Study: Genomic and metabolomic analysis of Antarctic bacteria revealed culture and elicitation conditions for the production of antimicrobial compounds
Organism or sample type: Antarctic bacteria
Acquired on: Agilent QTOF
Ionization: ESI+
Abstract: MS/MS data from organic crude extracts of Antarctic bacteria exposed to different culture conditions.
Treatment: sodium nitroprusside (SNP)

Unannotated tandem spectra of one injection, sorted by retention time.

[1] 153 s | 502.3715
m=57.064 i=5.9
m=133.079 i=6.7
m=165.080 i=5.0
m=177.106 i=6.0
m=209.104 i=5.8
m=359.192 i=11.5
m=485.339 i=77.7
m=486.347 i=17.4
m=487.353 i=6.0
m=502.365 i=100.0

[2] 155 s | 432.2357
m=81.058 i=57.6
m=86.011 i=37.5
m=95.074 i=70.0
m=105.057 i=34.9
m=109.088 i=32.1
m=126.042 i=56.8
m=133.087 i=39.9
m=154.001 i=61.3
m=154.036 i=100.0
m=164.020 i=59.6

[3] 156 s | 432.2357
m=91.038 i=34.3
m=105.061 i=32.0
m=153.997 i=32.0
m=164.022 i=41.3
m=177.144 i=35.6
m=189.147 i=100.0
m=214.057 i=97.2
m=217.180 i=40.8
m=244.071 i=34.7
m=404.232 i=66.8

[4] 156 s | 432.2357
m=86.011 i=55.4
m=98.048 i=100.0
m=107.074 i=76.3
m=121.087 i=56.4
m=126.037 i=50.4
m=133.088 i=68.8
m=147.105 i=54.5
m=154.001 i=72.6
m=164.023 i=92.0
m=173.116 i=51.0

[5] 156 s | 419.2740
m=87.032 i=79.4
m=89.054 i=34.5
m=218.025 i=46.6
m=221.174 i=25.0
m=239.143 i=46.6
m=254.881 i=100.0
m=348.076 i=30.2
m=377.319 i=35.1
m=390.198 i=24.3
m=405.256 i=41.1

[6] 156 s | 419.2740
m=55.042 i=49.4
m=57.060 i=75.4
m=69.015 i=100.0
m=82.997 i=76.0
m=83.070 i=54.7
m=89.050 i=81.0
m=121.094 i=77.0
m=153.119 i=52.4
m=164.139 i=49.3
m=195.098 i=54.4

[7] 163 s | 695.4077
m=107.087 i=11.7
m=177.118 i=14.8
m=281.215 i=9.9
m=359.111 i=15.3
m=409.225 i=9.7
m=554.481 i=29.7
m=583.336 i=8.9
m=612.136 i=11.8
m=681.177 i=9.8
m=695.412 i=100.0

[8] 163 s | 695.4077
m=57.069 i=32.6
m=89.063 i=25.3
m=96.003 i=21.9
m=181.043 i=24.4
m=197.148 i=22.5
m=217.044 i=19.8
m=284.158 i=21.2
m=358.098 i=19.8
m=402.060 i=28.2
m=695.407 i=100.0

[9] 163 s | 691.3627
m=70.026 i=30.2
m=83.084 i=25.5
m=177.114 i=22.4
m=313.180 i=29.0
m=337.117 i=25.8
m=347.042 i=23.4
m=368.140 i=21.3
m=553.477 i=28.2
m=557.085 i=19.9
m=691.362 i=100.0

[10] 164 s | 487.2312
m=95.036 i=46.8
m=107.034 i=36.8
m=119.035 i=33.0
m=141.992 i=28.2
m=147.065 i=41.7
m=203.125 i=100.0
m=239.992 i=44.5
m=268.002 i=63.1
m=269.009 i=25.7
m=285.012 i=55.7

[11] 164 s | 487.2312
m=95.038 i=40.1
m=105.020 i=85.1
m=109.049 i=49.6
m=119.034 i=100.0
m=121.049 i=37.8
m=133.051 i=41.3
m=147.067 i=61.3
m=193.981 i=27.7
m=203.122 i=34.0
m=268.004 i=33.9

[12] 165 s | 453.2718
m=109.034 i=16.7
m=109.050 i=10.0
m=123.061 i=5.7
m=133.049 i=7.7
m=203.126 i=77.6
m=204.139 i=6.8
m=206.038 i=6.6
m=240.092 i=7.0
m=251.046 i=100.0
m=252.053 i=37.7

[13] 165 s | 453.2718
m=82.026 i=27.8
m=86.996 i=100.0
m=105.024 i=33.5
m=107.037 i=72.6
m=108.032 i=93.3
m=109.055 i=35.4
m=119.037 i=34.9
m=203.126 i=41.5
m=206.024 i=52.7
m=251.045 i=42.0

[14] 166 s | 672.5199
m=89.062 i=23.2
m=133.085 i=7.2
m=177.110 i=9.3
m=319.227 i=11.5
m=545.308 i=15.4
m=583.370 i=6.8
m=601.381 i=9.9
m=602.361 i=9.0
m=655.510 i=7.6
m=672.522 i=100.0

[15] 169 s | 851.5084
m=233.057 i=1.0
m=316.201 i=1.0
m=411.138 i=2.0
m=435.224 i=1.6
m=459.140 i=1.7
m=508.291 i=1.0
m=665.389 i=1.7
m=673.308 i=0.8
m=833.341 i=0.9
m=851.518 i=100.0

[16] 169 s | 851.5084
m=215.115 i=1.9
m=265.148 i=2.0
m=403.072 i=1.8
m=455.291 i=1.8
m=511.205 i=5.6
m=765.241 i=1.9
m=822.395 i=2.5
m=835.448 i=1.8
m=836.309 i=2.0
m=851.515 i=100.0

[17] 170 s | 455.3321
m=69.068 i=49.6
m=70.067 i=18.2
m=83.083 i=27.5
m=91.053 i=18.1
m=121.062 i=70.6
m=163.084 i=14.9
m=171.061 i=15.0
m=290.122 i=22.8
m=295.773 i=14.1
m=455.330 i=100.0

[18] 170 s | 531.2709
m=111.048 i=18.3
m=119.084 i=100.0
m=120.088 i=20.3
m=121.092 i=9.1
m=133.063 i=25.2
m=279.122 i=10.9
m=397.206 i=24.9
m=398.210 i=9.9
m=471.281 i=9.0
m=531.268 i=34.4

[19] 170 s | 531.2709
m=119.085 i=100.0
m=120.090 i=6.2
m=129.050 i=12.1
m=133.063 i=31.4
m=279.121 i=6.8
m=455.291 i=7.5
m=465.150 i=11.0
m=484.789 i=10.9
m=497.397 i=9.3
m=515.238 i=12.5

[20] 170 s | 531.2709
m=82.071 i=12.1
m=84.088 i=15.3
m=103.051 i=10.0
m=111.040 i=8.5
m=119.086 i=100.0
m=133.060 i=14.3
m=134.066 i=12.6
m=147.114 i=12.0
m=189.158 i=11.2
m=235.142 i=10.8

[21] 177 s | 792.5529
m=57.069 i=5.9
m=348.244 i=2.5
m=356.113 i=3.9
m=382.088 i=3.4
m=523.234 i=2.0
m=663.241 i=3.6
m=707.273 i=2.6
m=725.333 i=1.8
m=776.404 i=2.3
m=792.554 i=100.0

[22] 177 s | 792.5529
m=117.160 i=3.3
m=249.128 i=3.9
m=320.213 i=5.6
m=345.092 i=3.5
m=381.278 i=3.8
m=403.135 i=3.4
m=426.299 i=4.9
m=653.416 i=3.7
m=694.405 i=3.5
m=792.555 i=100.0

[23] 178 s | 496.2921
m=369.302 i=4.4
m=496.294 i=100.0

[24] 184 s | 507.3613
m=283.173 i=5.3
m=335.265 i=10.2
m=398.255 i=7.6
m=507.359 i=100.0

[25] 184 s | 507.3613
m=69.033 i=11.5
m=73.026 i=10.1
m=89.063 i=7.3
m=119.088 i=13.3
m=133.065 i=18.1
m=196.097 i=17.0
m=283.167 i=6.0
m=479.289 i=7.9
m=491.358 i=6.8
m=507.363 i=100.0

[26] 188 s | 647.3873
m=139.109 i=7.4
m=168.095 i=5.0
m=351.229 i=4.1
m=491.393 i=3.8
m=492.397 i=3.5
m=503.338 i=2.6
m=546.238 i=2.3
m=629.494 i=3.9
m=630.475 i=2.1
m=647.394 i=100.0

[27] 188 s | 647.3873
m=179.100 i=6.5
m=341.296 i=3.7
m=374.245 i=5.6
m=385.211 i=4.4
m=447.320 i=7.1
m=502.378 i=3.1
m=503.222 i=4.6
m=592.415 i=11.1
m=631.489 i=3.3
m=647.394 i=100.0

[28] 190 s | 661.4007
m=223.093 i=4.4
m=252.838 i=3.3
m=320.104 i=7.9
m=349.196 i=7.3
m=370.222 i=3.9
m=480.278 i=4.6
m=520.362 i=23.7
m=551.382 i=7.5
m=608.375 i=2.8
m=661.410 i=100.0

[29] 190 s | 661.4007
m=307.046 i=40.6
m=341.302 i=23.9
m=435.240 i=19.7
m=491.190 i=25.8
m=520.362 i=19.3
m=551.317 i=23.4
m=607.388 i=31.7
m=608.392 i=19.1
m=616.299 i=20.2
m=661.396 i=100.0

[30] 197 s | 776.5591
m=203.066 i=1.4
m=235.934 i=0.9
m=449.341 i=1.9
m=463.309 i=2.1
m=506.317 i=0.7
m=730.539 i=0.7
m=761.409 i=0.7
m=773.633 i=0.6
m=776.565 i=100.0

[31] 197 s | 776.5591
m=111.121 i=2.4
m=167.141 i=1.0
m=334.202 i=1.0
m=657.538 i=0.8
m=669.228 i=0.9
m=722.013 i=1.0
m=745.369 i=0.9
m=776.565 i=100.0

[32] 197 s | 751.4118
m=357.094 i=100.0
m=358.095 i=34.2
m=375.306 i=9.3
m=377.319 i=21.1
m=393.087 i=8.6
m=393.306 i=11.9
m=395.328 i=10.4
m=662.485 i=8.7
m=684.315 i=10.5
m=751.410 i=91.3

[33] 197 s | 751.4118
m=56.052 i=15.6
m=73.075 i=32.0
m=97.062 i=25.4
m=109.100 i=28.4
m=149.141 i=14.3
m=180.087 i=15.4
m=329.100 i=23.8
m=357.095 i=100.0
m=358.097 i=15.9
m=363.781 i=42.8

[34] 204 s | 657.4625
m=313.275 i=7.8
m=317.165 i=22.9
m=318.169 i=100.0
m=410.345 i=23.5
m=594.495 i=59.7
m=605.402 i=19.2
m=607.515 i=12.5
m=630.408 i=35.0

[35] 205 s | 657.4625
m=257.057 i=38.6
m=313.271 i=84.6
m=317.176 i=46.4
m=438.919 i=67.4
m=459.223 i=40.9
m=468.368 i=63.2
m=533.167 i=100.0
m=602.438 i=59.5
m=621.547 i=46.8
m=625.492 i=34.0

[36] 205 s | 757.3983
m=161.108 i=30.2
m=295.011 i=80.7
m=363.082 i=100.0
m=401.054 i=24.0
m=419.291 i=22.5
m=505.365 i=9.4
m=564.712 i=9.4
m=645.300 i=25.3
m=647.431 i=17.7
m=728.406 i=32.8

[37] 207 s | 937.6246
m=267.155 i=3.1
m=295.181 i=5.0
m=608.563 i=3.2
m=695.437 i=9.3
m=696.415 i=5.8
m=902.768 i=5.2
m=904.750 i=4.4
m=907.616 i=4.4
m=932.280 i=4.4
m=937.635 i=100.0

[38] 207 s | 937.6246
m=133.099 i=8.3
m=154.080 i=19.3
m=173.154 i=10.7
m=276.704 i=9.2
m=695.413 i=15.7
m=696.442 i=8.8
m=775.086 i=9.3
m=859.568 i=9.9
m=906.570 i=7.6
m=937.632 i=100.0

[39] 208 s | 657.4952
m=105.073 i=60.2
m=138.059 i=68.0
m=210.952 i=41.9
m=467.366 i=100.0
m=468.382 i=45.6
m=501.300 i=13.3
m=602.429 i=11.3
m=655.037 i=28.4
m=655.515 i=9.4

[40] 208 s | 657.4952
m=85.098 i=45.5
m=86.104 i=100.0
m=207.132 i=40.9
m=312.252 i=63.3
m=319.220 i=94.4
m=322.207 i=37.8
m=365.241 i=37.6
m=467.368 i=57.8
m=543.308 i=49.2
m=589.951 i=61.8

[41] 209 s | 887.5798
m=154.081 i=1.0
m=209.102 i=1.2
m=494.159 i=1.7
m=523.537 i=4.0
m=674.356 i=2.0
m=754.793 i=1.0
m=809.598 i=1.3
m=871.593 i=1.6
m=883.836 i=1.2
m=887.584 i=100.0

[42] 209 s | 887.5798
m=115.074 i=2.4
m=125.097 i=2.0
m=277.113 i=6.5
m=492.360 i=1.9
m=632.475 i=1.7
m=802.523 i=3.0
m=809.584 i=2.0
m=824.533 i=3.0
m=831.237 i=2.8
m=887.585 i=100.0

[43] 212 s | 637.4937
m=283.259 i=4.5
m=375.299 i=3.9
m=634.038 i=2.0
m=635.667 i=3.0
m=637.500 i=100.0

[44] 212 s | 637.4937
m=81.029 i=12.4
m=223.062 i=3.3
m=281.044 i=9.1
m=283.045 i=2.9
m=283.260 i=4.4
m=311.290 i=3.3
m=313.245 i=7.7
m=411.325 i=2.8
m=584.420 i=5.9
m=637.501 i=100.0

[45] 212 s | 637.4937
m=87.041 i=32.6
m=89.056 i=86.8
m=111.115 i=36.0
m=165.048 i=44.0
m=255.236 i=51.9
m=269.249 i=41.0
m=283.266 i=29.7
m=412.218 i=34.7
m=547.191 i=43.0
m=637.496 i=100.0

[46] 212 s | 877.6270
m=81.070 i=24.1
m=154.081 i=14.6
m=233.194 i=20.5
m=241.069 i=10.3
m=438.131 i=10.3
m=450.286 i=17.5
m=456.197 i=14.5
m=551.350 i=15.2
m=837.449 i=16.5
m=877.633 i=100.0

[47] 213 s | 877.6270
m=154.079 i=32.6
m=577.502 i=16.2
m=581.524 i=30.4
m=640.332 i=15.7
m=771.594 i=22.6
m=809.382 i=22.4
m=811.528 i=22.4
m=832.583 i=21.4
m=844.709 i=18.2
m=877.619 i=100.0

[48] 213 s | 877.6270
m=97.097 i=53.8
m=171.133 i=54.8
m=226.958 i=49.0
m=307.228 i=50.7
m=570.324 i=54.5
m=614.367 i=46.2
m=843.700 i=100.0
m=844.715 i=57.3
m=846.499 i=49.8
m=877.636 i=86.1

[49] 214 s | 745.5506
m=111.018 i=1.5
m=163.146 i=1.4
m=411.381 i=1.4
m=447.371 i=2.2
m=479.297 i=1.3
m=486.393 i=0.6
m=665.307 i=1.2
m=678.005 i=2.4
m=745.557 i=100.0

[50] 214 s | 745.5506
m=159.094 i=4.7
m=294.187 i=4.1
m=355.059 i=5.9
m=383.266 i=3.8
m=435.227 i=3.4
m=463.123 i=2.9
m=534.398 i=4.6
m=587.442 i=5.1
m=719.487 i=3.4
m=745.557 i=100.0

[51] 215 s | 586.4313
m=269.249 i=15.6
m=283.260 i=62.2
m=307.143 i=12.0
m=419.260 i=19.8
m=474.312 i=36.3
m=475.320 i=58.4
m=530.372 i=100.0
m=531.389 i=39.7
m=532.381 i=21.5
m=586.429 i=60.0

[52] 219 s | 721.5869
m=394.319 i=3.5
m=620.194 i=1.7
m=639.037 i=1.2
m=717.419 i=1.3
m=721.592 i=100.0

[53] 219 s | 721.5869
m=60.082 i=3.1
m=147.062 i=2.1
m=154.088 i=3.0
m=181.042 i=2.4
m=262.160 i=1.8
m=363.243 i=2.7
m=509.182 i=2.3
m=688.479 i=3.2
m=705.534 i=2.1
m=721.598 i=100.0

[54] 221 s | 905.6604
m=119.080 i=2.3
m=228.783 i=1.0
m=296.862 i=1.1
m=740.935 i=1.0
m=900.927 i=1.1
m=902.879 i=0.6
m=903.836 i=0.7
m=905.664 i=100.0

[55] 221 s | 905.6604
m=242.281 i=3.6
m=275.196 i=1.0
m=463.370 i=5.2
m=507.441 i=2.1
m=612.313 i=1.2
m=634.865 i=1.3
m=734.627 i=1.1
m=783.579 i=0.8
m=844.517 i=3.4
m=905.664 i=100.0

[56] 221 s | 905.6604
m=57.035 i=3.8
m=67.052 i=9.6
m=87.041 i=7.8
m=230.170 i=4.5
m=273.122 i=4.7
m=375.206 i=3.8
m=462.297 i=3.7
m=628.445 i=5.2
m=832.624 i=5.9
m=905.665 i=100.0

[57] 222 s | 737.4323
m=83.084 i=25.0
m=174.090 i=42.7
m=227.182 i=42.1
m=341.098 i=90.2
m=349.092 i=23.9
m=377.313 i=33.3
m=410.302 i=31.1
m=587.440 i=28.2
m=670.384 i=30.3
m=737.442 i=100.0

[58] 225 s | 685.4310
m=685.437 i=100.0
m=685.640 i=0.5

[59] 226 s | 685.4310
m=685.437 i=100.0
m=685.918 i=0.6

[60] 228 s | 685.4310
m=685.435 i=100.0
m=685.544 i=10.5
m=685.714 i=0.5

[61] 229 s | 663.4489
m=57.069 i=23.8
m=327.079 i=9.8
m=383.142 i=20.1
m=439.204 i=39.1
m=440.202 i=19.2
m=495.263 i=100.0
m=496.268 i=42.4
m=497.266 i=6.5
m=551.323 i=16.1
m=552.336 i=7.1

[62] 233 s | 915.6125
m=117.152 i=0.5
m=778.966 i=1.3
m=832.125 i=0.6
m=884.307 i=0.8
m=915.621 i=100.0

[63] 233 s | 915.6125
m=203.103 i=0.7
m=246.984 i=0.7
m=258.177 i=0.7
m=807.577 i=0.8
m=910.701 i=0.6
m=915.621 i=100.0

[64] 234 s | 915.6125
m=57.031 i=0.8
m=83.084 i=0.8
m=125.093 i=1.0
m=163.999 i=0.8
m=197.075 i=0.9
m=375.190 i=0.8
m=565.338 i=1.6
m=654.622 i=0.9
m=662.536 i=0.9
m=915.622 i=100.0

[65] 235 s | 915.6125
m=177.948 i=0.7
m=349.222 i=0.8
m=646.484 i=2.0
m=788.591 i=1.1
m=860.804 i=0.8
m=897.658 i=0.5
m=897.703 i=0.5
m=910.668 i=0.6
m=910.931 i=0.8
m=915.617 i=100.0

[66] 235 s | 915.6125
m=574.011 i=1.2
m=634.541 i=1.0
m=651.281 i=1.7
m=838.180 i=0.6
m=909.878 i=1.3
m=912.039 i=0.8
m=912.218 i=0.8
m=915.618 i=100.0

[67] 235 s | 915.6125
m=99.084 i=1.5
m=251.230 i=1.3
m=272.157 i=3.6
m=306.072 i=1.4
m=307.038 i=2.1
m=447.274 i=1.5
m=474.292 i=1.7
m=507.513 i=1.8
m=509.180 i=1.8
m=915.620 i=100.0

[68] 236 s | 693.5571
m=612.119 i=0.7
m=693.565 i=100.0

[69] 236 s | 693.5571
m=75.026 i=1.4
m=87.978 i=1.4
m=223.100 i=2.6
m=311.292 i=5.3
m=314.203 i=1.5
m=326.307 i=2.3
m=409.289 i=2.2
m=413.271 i=1.3
m=414.298 i=2.6
m=693.560 i=100.0

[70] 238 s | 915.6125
m=101.097 i=4.2
m=161.129 i=9.2
m=240.040 i=4.6
m=407.324 i=3.1
m=438.805 i=3.5
m=570.311 i=3.1
m=587.327 i=4.4
m=869.797 i=4.8
m=872.513 i=3.8
m=915.620 i=100.0

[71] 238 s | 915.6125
m=73.026 i=11.6
m=126.135 i=8.2
m=548.245 i=8.7
m=565.510 i=9.6
m=636.274 i=6.8
m=830.744 i=5.6
m=888.933 i=11.9
m=899.282 i=8.2
m=900.535 i=7.3
m=915.615 i=100.0

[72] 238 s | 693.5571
m=131.089 i=2.6
m=188.132 i=14.0
m=348.250 i=6.9
m=467.710 i=2.7
m=631.795 i=1.2
m=688.491 i=10.8
m=691.371 i=7.3
m=693.563 i=100.0

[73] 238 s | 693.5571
m=74.103 i=11.5
m=288.070 i=4.8
m=325.305 i=10.7
m=349.255 i=5.7
m=417.231 i=5.1
m=436.360 i=6.6
m=492.004 i=6.3
m=554.488 i=6.6
m=581.721 i=4.6
m=693.567 i=100.0

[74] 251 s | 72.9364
m=55.933 i=75.3
m=56.941 i=42.5
m=72.939 i=100.0
